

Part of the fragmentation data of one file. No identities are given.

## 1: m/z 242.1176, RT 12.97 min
209.084, 0.13 | 224.107, 1.00 | 242.118, 0.09
